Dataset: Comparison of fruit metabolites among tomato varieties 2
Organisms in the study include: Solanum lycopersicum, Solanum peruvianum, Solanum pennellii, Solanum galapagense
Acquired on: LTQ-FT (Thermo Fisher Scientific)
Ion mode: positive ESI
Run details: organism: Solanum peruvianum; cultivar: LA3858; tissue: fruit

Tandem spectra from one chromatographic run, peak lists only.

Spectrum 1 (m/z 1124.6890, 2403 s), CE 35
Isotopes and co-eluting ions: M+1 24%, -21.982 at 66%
strong (>30%): 1065.586 1066.588
medium (5-30%): 995.595 1105.670 1106.618
weak (<5%): 994.638 1038.634 1062.701 1067.626 1096.616

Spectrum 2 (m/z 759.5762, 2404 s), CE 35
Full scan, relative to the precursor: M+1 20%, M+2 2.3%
strong (>30%): 496.254 497.394 502.341 503.476 576.839
medium (5-30%): 479.311 597.124 707.476 719.440 740.968

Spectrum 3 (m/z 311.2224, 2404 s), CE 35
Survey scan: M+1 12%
strong (>30%): 293.341
medium (5-30%): 204.099 245.052 246.033 247.038 248.047 270.080 282.956 284.107
weak (<5%): 269.010

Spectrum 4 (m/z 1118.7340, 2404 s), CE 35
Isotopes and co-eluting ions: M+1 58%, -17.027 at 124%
strong (>30%): 448.127 534.578 680.167 815.632 860.454
medium (5-30%): 429.485 644.379 799.649 826.870 1061.637

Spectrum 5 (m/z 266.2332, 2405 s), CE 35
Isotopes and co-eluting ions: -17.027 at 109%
strong (>30%): 202.046 237.927
medium (5-30%): 166.097 167.068 174.071 249.166
weak (<5%): 138.012 175.006 221.035 250.940

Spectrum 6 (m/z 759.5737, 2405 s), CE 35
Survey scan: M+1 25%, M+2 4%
strong (>30%): 445.189 478.226 479.264 496.163 497.364 502.345 503.317 574.645 704.460 741.133

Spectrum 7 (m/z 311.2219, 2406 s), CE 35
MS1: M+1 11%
strong (>30%): 246.025 247.087 248.138 270.072 283.050 284.025 293.285
medium (5-30%): 204.101 245.061 268.981

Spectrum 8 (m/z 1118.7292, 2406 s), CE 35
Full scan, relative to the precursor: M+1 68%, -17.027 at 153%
strong (>30%): 349.351 761.275 1100.338
medium (5-30%): 497.194 717.559 742.210 831.060 973.457 981.919 1100.966

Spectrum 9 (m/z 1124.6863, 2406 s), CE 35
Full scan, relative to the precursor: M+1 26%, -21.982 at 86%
strong (>30%): 1065.657 1066.624
medium (5-30%): 995.547 1105.736 1106.653
weak (<5%): 899.494 994.546 1038.603 1067.642 1096.550

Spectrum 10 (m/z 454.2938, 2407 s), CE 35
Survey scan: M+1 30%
strong (>30%): 313.318 436.093
medium (5-30%): 393.190
weak (<5%): 319.396 331.918 397.078 408.179 437.463

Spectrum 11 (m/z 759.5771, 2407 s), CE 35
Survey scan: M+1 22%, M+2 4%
strong (>30%): 421.806 478.565 479.335 496.250 497.433 502.484 503.305 576.812 705.539
medium (5-30%): 660.197

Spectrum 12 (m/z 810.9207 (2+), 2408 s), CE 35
strong (>30%): 680.026 736.343 736.965
medium (5-30%): 666.037 722.582 787.895 788.634 1164.451 1165.518 1221.453

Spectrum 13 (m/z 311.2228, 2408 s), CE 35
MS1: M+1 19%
strong (>30%): 246.046 247.174 283.020 283.995 293.306
medium (5-30%): 204.087 245.102 248.143 269.032 269.965

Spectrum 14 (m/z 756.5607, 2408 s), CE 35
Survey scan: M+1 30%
strong (>30%): 476.437 502.738 615.841 660.655 738.235
medium (5-30%): 446.045 469.303 494.314 597.416 720.005

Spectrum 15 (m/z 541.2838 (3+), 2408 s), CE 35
strong (>30%): 736.548
medium (5-30%): 491.366 497.897 509.655 525.767
weak (<5%): 481.976 582.943 626.288 680.058 737.454

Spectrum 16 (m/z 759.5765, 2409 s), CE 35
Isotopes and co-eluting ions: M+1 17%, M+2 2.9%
strong (>30%): 478.407 496.340 497.550 502.495 503.305 521.410
medium (5-30%): 479.522 504.311 548.137 594.358

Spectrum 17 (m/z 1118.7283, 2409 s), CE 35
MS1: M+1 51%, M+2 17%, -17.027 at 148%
strong (>30%): 680.192 806.986 809.685 810.583 921.563 1030.225 1046.476 1056.913 1060.759 1072.145

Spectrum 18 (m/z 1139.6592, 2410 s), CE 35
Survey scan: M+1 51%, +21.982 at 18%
strong (>30%): 1081.571 1121.571
weak (<5%): 879.524 1010.476 1053.598 1082.575 1111.667 1122.670

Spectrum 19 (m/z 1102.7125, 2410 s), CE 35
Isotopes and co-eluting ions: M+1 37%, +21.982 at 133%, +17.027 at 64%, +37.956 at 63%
strong (>30%): 665.173 666.248 1084.498
medium (5-30%): 485.343 486.198 647.241 648.306 971.552 1043.991 1044.632

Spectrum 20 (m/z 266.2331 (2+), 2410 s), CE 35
strong (>30%): 201.992 237.979
medium (5-30%): 166.103 167.080 174.069 249.009
weak (<5%): 137.973 222.979 239.086 257.608

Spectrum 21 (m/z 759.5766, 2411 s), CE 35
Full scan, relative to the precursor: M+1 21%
strong (>30%): 478.448 496.530 497.307 503.349 741.415
medium (5-30%): 479.357 502.364 575.540 630.520 740.249

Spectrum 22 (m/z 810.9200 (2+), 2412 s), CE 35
strong (>30%): 680.115 736.594
medium (5-30%): 665.802 722.608 788.067 793.586 1065.432 1164.529 1165.541 1221.453

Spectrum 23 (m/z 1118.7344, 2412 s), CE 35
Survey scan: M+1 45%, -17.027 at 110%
strong (>30%): 650.591 912.727 971.400 1061.767 1073.308 1100.330
medium (5-30%): 1021.473

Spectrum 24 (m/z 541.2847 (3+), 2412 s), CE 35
strong (>30%): 736.527
medium (5-30%): 491.314 509.690 525.670
weak (<5%): 474.966 497.878 524.904 626.307 680.109 737.367

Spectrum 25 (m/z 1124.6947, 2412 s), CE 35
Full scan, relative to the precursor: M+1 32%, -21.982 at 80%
strong (>30%): 1065.600 1066.596
medium (5-30%): 995.643 1105.666 1106.594
weak (<5%): 994.539 1037.737 1038.626 1067.631 1096.628

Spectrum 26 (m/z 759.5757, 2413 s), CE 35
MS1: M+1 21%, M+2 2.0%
strong (>30%): 478.321 496.415 497.664 502.450 503.472
medium (5-30%): 444.233 497.059 520.432 647.646 742.126

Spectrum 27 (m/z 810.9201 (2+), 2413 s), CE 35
strong (>30%): 680.012 736.598
medium (5-30%): 665.963 722.517 737.531 788.149 1065.478 1164.568 1165.562 1221.436

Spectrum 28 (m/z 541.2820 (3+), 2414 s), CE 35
strong (>30%): 736.524
medium (5-30%): 491.370 509.748
weak (<5%): 482.083 497.943 525.715 582.681 680.059 737.465 808.305

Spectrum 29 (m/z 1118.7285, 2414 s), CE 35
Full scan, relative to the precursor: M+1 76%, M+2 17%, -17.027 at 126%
strong (>30%): 349.720 672.567 987.450 1075.590 1080.656
medium (5-30%): 585.056 598.483 1101.147

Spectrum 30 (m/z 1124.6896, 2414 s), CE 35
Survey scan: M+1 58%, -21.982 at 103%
strong (>30%): 1065.899 1066.687
medium (5-30%): 995.651 1105.851 1106.649
weak (<5%): 994.774 1038.620 1062.673 1067.652 1096.559

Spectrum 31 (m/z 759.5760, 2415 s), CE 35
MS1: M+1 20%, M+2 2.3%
strong (>30%): 478.255 479.285 496.331 497.266 502.437 503.496 576.618
medium (5-30%): 265.093 353.251 574.108

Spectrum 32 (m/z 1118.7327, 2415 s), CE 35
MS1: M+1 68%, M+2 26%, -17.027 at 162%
strong (>30%): 503.364 681.670 800.988 856.312 956.350 1081.522
medium (5-30%): 560.421

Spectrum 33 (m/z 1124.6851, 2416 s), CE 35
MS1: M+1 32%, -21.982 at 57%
strong (>30%): 1065.722 1066.635
medium (5-30%): 995.560 1105.786 1106.636
weak (<5%): 864.623 994.611 1038.547 1067.606 1096.598

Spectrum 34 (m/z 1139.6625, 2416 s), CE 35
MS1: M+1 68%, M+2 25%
strong (>30%): 1081.540 1121.589
weak (<5%): 914.422 1010.644 1053.520 1077.589 1082.626 1111.667 1122.619

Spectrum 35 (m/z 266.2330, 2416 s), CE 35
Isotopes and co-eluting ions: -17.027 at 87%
strong (>30%): 201.948 238.006
medium (5-30%): 166.103 167.184 173.952 249.102
weak (<5%): 202.968 222.926 248.083 258.211

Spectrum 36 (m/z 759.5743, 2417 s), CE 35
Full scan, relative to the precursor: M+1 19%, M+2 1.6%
strong (>30%): 478.495 496.227 502.454 503.393
medium (5-30%): 443.443 497.273 573.645 574.509 576.441 736.397

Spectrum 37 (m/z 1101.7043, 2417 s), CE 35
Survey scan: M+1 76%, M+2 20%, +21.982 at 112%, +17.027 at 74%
strong (>30%): 648.323 665.202 666.314 1084.679
medium (5-30%): 485.290 486.263 647.305 892.497 893.272 1044.522

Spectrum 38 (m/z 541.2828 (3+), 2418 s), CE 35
strong (>30%): 736.550
medium (5-30%): 491.349 509.747 525.536
weak (<5%): 482.095 497.773 498.376 626.392 680.088 808.389

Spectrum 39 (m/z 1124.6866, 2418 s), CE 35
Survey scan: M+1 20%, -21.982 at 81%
strong (>30%): 1066.640
medium (5-30%): 995.605 1065.816 1106.600
weak (<5%): 864.518 994.615 1038.566 1067.605 1096.557 1105.629

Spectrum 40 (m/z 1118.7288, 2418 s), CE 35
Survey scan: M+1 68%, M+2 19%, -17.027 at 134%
strong (>30%): 339.235 682.481 739.635 892.397
medium (5-30%): 595.159 1100.416

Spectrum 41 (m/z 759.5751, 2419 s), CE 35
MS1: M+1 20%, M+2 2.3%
strong (>30%): 496.524 497.489 502.339
medium (5-30%): 341.030 415.242 429.309 520.233 543.692 575.383 576.328

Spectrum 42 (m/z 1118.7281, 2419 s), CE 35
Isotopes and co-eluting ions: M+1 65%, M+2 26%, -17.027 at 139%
strong (>30%): 383.337 664.428 887.416 954.481 1100.754
medium (5-30%): 742.934 1005.531

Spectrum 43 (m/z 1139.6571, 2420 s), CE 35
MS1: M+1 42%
strong (>30%): 1081.525 1121.595
weak (<5%): 879.516 914.444 1010.460 1053.634 1082.624 1111.583 1122.576

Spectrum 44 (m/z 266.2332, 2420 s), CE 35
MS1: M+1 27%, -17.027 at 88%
strong (>30%): 201.994 238.016
medium (5-30%): 166.093 167.056 173.960 249.167
weak (<5%): 203.158 230.198 248.157 250.982

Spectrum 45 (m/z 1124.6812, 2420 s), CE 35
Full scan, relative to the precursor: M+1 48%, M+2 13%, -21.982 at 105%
strong (>30%): 1065.610 1066.583
medium (5-30%): 994.624 995.618 1105.622 1106.621
weak (<5%): 863.457 1037.553 1038.614 1096.718

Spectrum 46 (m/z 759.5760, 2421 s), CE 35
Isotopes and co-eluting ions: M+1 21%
strong (>30%): 478.296 496.361 502.399 503.262
medium (5-30%): 479.415 497.260 558.501 575.362 630.435 737.461

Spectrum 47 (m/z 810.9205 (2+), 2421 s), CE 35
strong (>30%): 680.046 736.529
medium (5-30%): 665.997 722.626 737.351 787.834 788.569 793.150 1164.510 1165.509

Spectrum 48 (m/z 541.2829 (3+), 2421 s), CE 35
strong (>30%): 736.483
medium (5-30%): 491.331 509.628 525.650
weak (<5%): 456.164 497.734 582.618 679.744 680.418 737.397

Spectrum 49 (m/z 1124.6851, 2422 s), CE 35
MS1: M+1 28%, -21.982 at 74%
strong (>30%): 1065.829 1066.617
medium (5-30%): 995.634 1105.883 1106.662
weak (<5%): 863.749 864.628 1038.574 1067.633 1096.612

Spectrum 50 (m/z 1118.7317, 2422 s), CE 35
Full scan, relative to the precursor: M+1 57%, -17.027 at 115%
strong (>30%): 355.193 486.076 610.500 734.045 741.896 956.439 971.255 1081.979
medium (5-30%): 339.385 824.429

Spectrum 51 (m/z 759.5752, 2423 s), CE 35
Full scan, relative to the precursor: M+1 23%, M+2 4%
strong (>30%): 496.354 502.347
medium (5-30%): 478.246 479.182 497.471 503.500 575.697 576.751 597.541 610.457

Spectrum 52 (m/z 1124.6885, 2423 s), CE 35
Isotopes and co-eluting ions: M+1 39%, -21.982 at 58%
strong (>30%): 1066.595
medium (5-30%): 995.613 1038.519 1065.727 1106.549
weak (<5%): 864.557 899.631 994.683 1067.670 1096.522

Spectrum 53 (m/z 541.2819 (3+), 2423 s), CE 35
strong (>30%): 736.520
medium (5-30%): 491.310 509.725 525.597 680.064
weak (<5%): 453.494 498.070 529.398 582.946 737.383

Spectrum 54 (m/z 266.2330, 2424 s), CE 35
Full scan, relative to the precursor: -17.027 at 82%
strong (>30%): 202.020 237.979
medium (5-30%): 165.976 167.089 174.022 249.155
weak (<5%): 137.991 223.134 225.121 239.160

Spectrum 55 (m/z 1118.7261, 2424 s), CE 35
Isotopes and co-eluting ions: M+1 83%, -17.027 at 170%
strong (>30%): 610.086 648.441 989.218 1082.973
medium (5-30%): 681.293 712.292 722.712 952.865 1046.235 1091.938

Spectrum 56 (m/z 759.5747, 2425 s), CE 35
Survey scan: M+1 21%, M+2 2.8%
strong (>30%): 478.713 496.295 502.380
medium (5-30%): 422.327 479.803 503.443 520.590 576.481 609.174 619.006

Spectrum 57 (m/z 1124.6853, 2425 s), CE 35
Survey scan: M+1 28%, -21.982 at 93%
strong (>30%): 1065.596 1066.590
medium (5-30%): 994.833 995.635 1105.635 1106.626
weak (<5%): 864.526 1038.656 1067.692 1096.661

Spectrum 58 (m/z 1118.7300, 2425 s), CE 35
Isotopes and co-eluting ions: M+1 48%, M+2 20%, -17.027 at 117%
strong (>30%): 502.224 551.127 610.467
medium (5-30%): 529.083 698.370 737.623 992.900 1009.656

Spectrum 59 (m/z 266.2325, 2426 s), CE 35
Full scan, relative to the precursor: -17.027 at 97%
strong (>30%): 202.039 237.938 248.919
medium (5-30%): 166.102 167.103 174.042 222.877
weak (<5%): 138.125 239.095 257.743

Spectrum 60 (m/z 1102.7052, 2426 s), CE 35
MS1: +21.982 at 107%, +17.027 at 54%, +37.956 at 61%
strong (>30%): 665.241 666.341 1084.453
medium (5-30%): 485.281 486.298 647.353 648.416 892.306 893.333 1044.366

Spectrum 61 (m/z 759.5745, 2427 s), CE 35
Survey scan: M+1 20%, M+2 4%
strong (>30%): 478.490 479.349 497.380 502.442 503.409
medium (5-30%): 496.138 520.351 576.613 702.186 739.171

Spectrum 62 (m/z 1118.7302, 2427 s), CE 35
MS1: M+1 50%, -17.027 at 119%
strong (>30%): 682.471 924.777 1006.498 1022.423 1060.764 1100.450 1101.604 1108.153
medium (5-30%): 427.375 575.564

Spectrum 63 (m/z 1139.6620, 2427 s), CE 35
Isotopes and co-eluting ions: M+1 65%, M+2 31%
strong (>30%): 1081.559 1121.593
weak (<5%): 879.370 914.549 1010.551 1053.490 1082.659 1111.652 1122.526

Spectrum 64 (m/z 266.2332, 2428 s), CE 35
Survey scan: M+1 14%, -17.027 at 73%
strong (>30%): 202.039 238.039 249.196
medium (5-30%): 166.094 167.046 173.964 248.310 257.808
weak (<5%): 223.105 251.161

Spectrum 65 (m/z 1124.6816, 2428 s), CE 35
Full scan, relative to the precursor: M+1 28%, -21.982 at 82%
strong (>30%): 1066.596
medium (5-30%): 995.578 1065.700 1105.724 1106.613
weak (<5%): 899.556 994.723 1038.669 1067.482 1096.622

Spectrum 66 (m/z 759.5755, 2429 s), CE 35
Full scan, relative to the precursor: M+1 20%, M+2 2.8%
strong (>30%): 478.568 496.491 502.187 503.417 575.654 576.376
medium (5-30%): 479.278 497.116 574.114 743.742

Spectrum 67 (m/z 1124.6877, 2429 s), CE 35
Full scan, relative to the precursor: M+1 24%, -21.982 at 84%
strong (>30%): 1065.600 1066.602
medium (5-30%): 994.692 995.627 1105.723 1106.611
weak (<5%): 864.625 1038.641 1067.634 1096.575

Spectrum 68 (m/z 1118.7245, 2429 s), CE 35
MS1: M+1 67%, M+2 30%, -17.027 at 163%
strong (>30%): 533.938 610.065 664.131 854.542 890.498
medium (5-30%): 429.335 530.245 575.244 670.278 820.504

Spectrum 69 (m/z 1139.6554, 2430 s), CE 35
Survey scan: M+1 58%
strong (>30%): 1081.521 1121.537
weak (<5%): 914.526 1010.444 1053.536 1082.533 1111.576 1122.645

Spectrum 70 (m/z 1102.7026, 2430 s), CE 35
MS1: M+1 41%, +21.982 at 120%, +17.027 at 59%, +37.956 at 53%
strong (>30%): 665.316 666.355 1084.561
medium (5-30%): 485.355 486.257 607.306 647.268 648.365 892.413 1044.027

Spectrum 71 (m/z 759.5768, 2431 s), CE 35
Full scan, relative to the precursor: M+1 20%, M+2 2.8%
strong (>30%): 362.897 496.053 497.009 497.682 502.450 503.490
medium (5-30%): 268.056 478.361 479.459 505.329

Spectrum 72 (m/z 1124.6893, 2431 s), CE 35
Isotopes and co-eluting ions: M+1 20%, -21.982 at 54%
strong (>30%): 1065.684 1066.615
medium (5-30%): 994.598 995.586 1105.633 1106.622
weak (<5%): 1038.651 1067.580 1095.548 1096.645

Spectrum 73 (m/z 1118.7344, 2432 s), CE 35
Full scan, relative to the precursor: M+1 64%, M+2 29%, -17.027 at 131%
strong (>30%): 609.307 681.288 1075.425 1100.340

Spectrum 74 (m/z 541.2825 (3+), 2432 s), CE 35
strong (>30%): 736.560
medium (5-30%): 491.410 509.599 525.689 680.114
weak (<5%): 482.107 497.872 626.403 808.262 1221.573

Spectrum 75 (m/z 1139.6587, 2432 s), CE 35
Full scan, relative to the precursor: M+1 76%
strong (>30%): 1081.545 1121.574
weak (<5%): 879.338 914.473 1010.684 1053.568 1082.690 1111.602

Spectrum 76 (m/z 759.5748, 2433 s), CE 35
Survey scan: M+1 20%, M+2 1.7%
strong (>30%): 478.472 479.342 496.287 576.601
medium (5-30%): 497.513 502.490 503.583 727.244 740.174

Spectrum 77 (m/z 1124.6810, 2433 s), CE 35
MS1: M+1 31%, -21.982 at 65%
strong (>30%): 1065.719 1066.637
medium (5-30%): 995.584 1105.812 1106.642
weak (<5%): 864.596 899.576 994.719 1038.567 1096.710

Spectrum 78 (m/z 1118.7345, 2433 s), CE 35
strong (>30%): 704.523 988.633 1091.426
medium (5-30%): 430.089 610.543 742.335 955.715 1056.737 1087.134

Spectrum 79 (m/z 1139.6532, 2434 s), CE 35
strong (>30%): 1081.555 1121.566
weak (<5%): 879.503 914.486 1010.513 1053.630 1082.505 1111.703

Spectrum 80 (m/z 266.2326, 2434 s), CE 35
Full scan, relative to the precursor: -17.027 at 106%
strong (>30%): 202.037 237.963
medium (5-30%): 166.081 167.092 174.029 203.130 222.973 248.245 249.111
weak (<5%): 138.112

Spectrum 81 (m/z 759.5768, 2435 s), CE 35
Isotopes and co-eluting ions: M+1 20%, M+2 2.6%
strong (>30%): 375.253 479.317 497.194 502.267 503.295 520.746 574.416 575.429 576.570 610.664

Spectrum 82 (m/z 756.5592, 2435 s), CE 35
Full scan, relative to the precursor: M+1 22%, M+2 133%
strong (>30%): 502.300
medium (5-30%): 476.377 609.599 614.231 615.555 636.365 658.416 681.827 697.419 738.494

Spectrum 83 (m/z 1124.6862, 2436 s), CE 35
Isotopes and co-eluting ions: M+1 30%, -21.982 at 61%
strong (>30%): 1066.619
medium (5-30%): 995.604 1065.674 1105.802 1106.646
weak (<5%): 994.742 1038.672 1062.767 1067.591 1096.567

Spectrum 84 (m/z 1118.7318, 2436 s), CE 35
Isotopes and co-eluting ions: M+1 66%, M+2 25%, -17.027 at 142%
strong (>30%): 535.649 610.485 775.622 856.262 936.351
medium (5-30%): 539.443 584.246 681.335 908.983

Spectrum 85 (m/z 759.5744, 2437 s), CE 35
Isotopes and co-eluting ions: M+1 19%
strong (>30%): 478.291 496.559 502.357
medium (5-30%): 304.945 479.219 497.452 503.526 520.371 574.555 576.424

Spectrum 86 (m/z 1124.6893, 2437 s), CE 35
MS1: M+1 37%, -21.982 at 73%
strong (>30%): 1065.653 1066.627
medium (5-30%): 995.581 1105.643 1106.600
weak (<5%): 864.523 994.587 1038.688 1067.573 1096.588

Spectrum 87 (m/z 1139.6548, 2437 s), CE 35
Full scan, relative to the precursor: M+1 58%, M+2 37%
strong (>30%): 1081.501 1121.578
weak (<5%): 914.553 1010.541 1053.590 1082.581 1111.527 1122.557

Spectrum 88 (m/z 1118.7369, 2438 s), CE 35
strong (>30%): 429.298 485.241 957.455 1100.187
medium (5-30%): 502.528 679.064 953.223 1090.960

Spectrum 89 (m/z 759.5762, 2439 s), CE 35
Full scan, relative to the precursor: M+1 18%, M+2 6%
strong (>30%): 478.247 496.218 497.312 502.423 503.251
medium (5-30%): 445.210 479.729 576.762 645.370 676.700

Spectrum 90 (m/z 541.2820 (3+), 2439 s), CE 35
strong (>30%): 736.516
medium (5-30%): 491.324 509.721 525.611
weak (<5%): 453.754 497.677 582.600 679.779 680.476 737.386

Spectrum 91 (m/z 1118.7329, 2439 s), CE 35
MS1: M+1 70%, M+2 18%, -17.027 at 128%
strong (>30%): 434.104 502.308 609.488 610.334 659.956 681.017 746.294 892.540 995.289 1101.262

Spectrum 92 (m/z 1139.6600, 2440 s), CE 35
strong (>30%): 1081.537 1121.568
weak (<5%): 914.388 1010.509 1053.531 1082.510 1111.548 1122.665

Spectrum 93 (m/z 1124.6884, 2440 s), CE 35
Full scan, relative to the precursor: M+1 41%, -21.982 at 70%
strong (>30%): 1065.627 1066.626
medium (5-30%): 995.608 1105.732 1106.646
weak (<5%): 864.406 994.537 1038.605 1067.568 1096.712

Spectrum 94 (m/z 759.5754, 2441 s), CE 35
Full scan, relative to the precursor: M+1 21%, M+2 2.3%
strong (>30%): 478.290 479.221 496.307 502.424 503.357
medium (5-30%): 412.224 497.527 597.966
weak (<5%): 521.647 574.247

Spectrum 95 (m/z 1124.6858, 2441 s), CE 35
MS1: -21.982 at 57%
strong (>30%): 1065.650 1066.598
medium (5-30%): 995.629 1105.642 1106.645
weak (<5%): 994.529 1038.624 1067.514 1095.656 1096.643

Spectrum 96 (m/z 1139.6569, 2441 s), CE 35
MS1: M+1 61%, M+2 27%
strong (>30%): 1081.523 1121.562
weak (<5%): 879.445 914.366 1010.562 1053.592 1082.637 1111.567 1122.655

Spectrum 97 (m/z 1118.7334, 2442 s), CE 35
strong (>30%): 450.274 502.485 504.124 695.662 822.432 958.400
medium (5-30%): 736.428

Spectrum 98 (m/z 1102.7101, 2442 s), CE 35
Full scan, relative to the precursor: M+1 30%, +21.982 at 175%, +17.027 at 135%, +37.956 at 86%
strong (>30%): 665.290 666.261 1084.498
medium (5-30%): 485.249 486.275 608.301 647.220 648.359 893.465 1044.412

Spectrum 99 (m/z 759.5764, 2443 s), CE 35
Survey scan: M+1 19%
strong (>30%): 281.052 478.421 479.218 496.314 497.368 502.081 503.358 520.219 574.439 617.463

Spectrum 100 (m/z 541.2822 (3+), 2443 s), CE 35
strong (>30%): 736.266 736.900
medium (5-30%): 491.359 497.797 509.745 525.675 680.037
weak (<5%): 482.015 483.909 626.286

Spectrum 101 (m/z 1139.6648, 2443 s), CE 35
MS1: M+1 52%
strong (>30%): 1081.554 1121.557
weak (<5%): 879.379 914.399 1010.476 1053.535 1082.469 1111.682 1122.645

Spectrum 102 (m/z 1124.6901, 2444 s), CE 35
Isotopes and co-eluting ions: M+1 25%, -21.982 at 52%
strong (>30%): 1065.874 1066.627
medium (5-30%): 995.707 1105.866 1106.629
weak (<5%): 994.672 1038.573 1062.707 1067.750 1096.639

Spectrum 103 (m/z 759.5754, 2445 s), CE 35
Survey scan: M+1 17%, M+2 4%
strong (>30%): 478.314 496.239 502.345
medium (5-30%): 479.037 479.691 497.305 503.557 520.309 728.664 741.425

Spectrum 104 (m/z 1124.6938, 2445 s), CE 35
strong (>30%): 1066.593
medium (5-30%): 995.631 1065.590 1105.774 1106.672
weak (<5%): 864.538 994.794 1038.619 1067.666 1096.574

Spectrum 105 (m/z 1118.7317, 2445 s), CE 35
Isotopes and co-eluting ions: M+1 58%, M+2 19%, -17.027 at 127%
strong (>30%): 429.288 523.297 557.228 610.227

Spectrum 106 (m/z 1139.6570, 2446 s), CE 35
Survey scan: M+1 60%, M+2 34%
strong (>30%): 1081.587 1121.596
weak (<5%): 879.462 914.510 1010.538 1053.524 1082.574 1111.556 1122.519

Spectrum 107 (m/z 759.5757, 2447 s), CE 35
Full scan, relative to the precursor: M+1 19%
strong (>30%): 496.409 497.256 502.483
medium (5-30%): 478.353 479.578 503.371 520.546 576.302 618.291 713.527

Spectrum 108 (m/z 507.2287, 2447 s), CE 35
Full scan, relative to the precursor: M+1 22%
strong (>30%): 238.181 256.196
weak (<5%): 239.088 252.071

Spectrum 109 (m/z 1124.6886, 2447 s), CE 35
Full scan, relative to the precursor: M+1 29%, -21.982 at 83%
strong (>30%): 1065.847 1066.658 1106.582
medium (5-30%): 995.550 1105.604
weak (<5%): 864.520 994.587 1038.630 1067.570 1096.649

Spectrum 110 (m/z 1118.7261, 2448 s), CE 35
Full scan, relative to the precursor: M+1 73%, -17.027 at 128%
strong (>30%): 610.434 1087.106
medium (5-30%): 430.519 609.133 659.729 926.794 1100.445 1115.956
weak (<5%): 711.254

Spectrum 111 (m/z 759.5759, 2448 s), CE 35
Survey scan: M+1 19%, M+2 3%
strong (>30%): 496.178 502.322
medium (5-30%): 304.904 448.412 478.518 479.385 497.273 503.366 521.360 587.508

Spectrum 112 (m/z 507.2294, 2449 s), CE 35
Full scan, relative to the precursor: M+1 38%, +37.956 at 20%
strong (>30%): 238.182 256.102
weak (<5%): 224.034 239.209 252.088

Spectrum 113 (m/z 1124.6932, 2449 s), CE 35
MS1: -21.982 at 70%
strong (>30%): 1066.599
medium (5-30%): 995.562 1065.586 1105.762 1106.649
weak (<5%): 994.558 1038.596 1062.676 1067.665 1096.670

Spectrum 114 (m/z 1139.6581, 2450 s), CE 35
strong (>30%): 1081.566 1121.563
weak (<5%): 914.660 1010.622 1053.542 1082.617 1111.445 1122.608

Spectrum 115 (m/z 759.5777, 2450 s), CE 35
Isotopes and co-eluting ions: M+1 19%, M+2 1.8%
strong (>30%): 496.400 497.453 502.446 503.568 612.438 741.316
medium (5-30%): 504.555 520.503 575.566 576.386

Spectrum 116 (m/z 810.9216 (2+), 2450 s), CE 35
strong (>30%): 680.131 736.393 737.002
medium (5-30%): 665.953 722.718 788.075 1065.498 1164.528 1165.540 1221.516

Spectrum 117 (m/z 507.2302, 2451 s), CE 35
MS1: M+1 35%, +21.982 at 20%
strong (>30%): 238.185 256.087
weak (<5%): 224.264 239.179 252.051

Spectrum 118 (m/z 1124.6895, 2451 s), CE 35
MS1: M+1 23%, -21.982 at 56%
strong (>30%): 1065.642 1066.612
medium (5-30%): 995.521 1105.716 1106.608
weak (<5%): 994.563 1037.764 1038.684 1067.641 1096.642
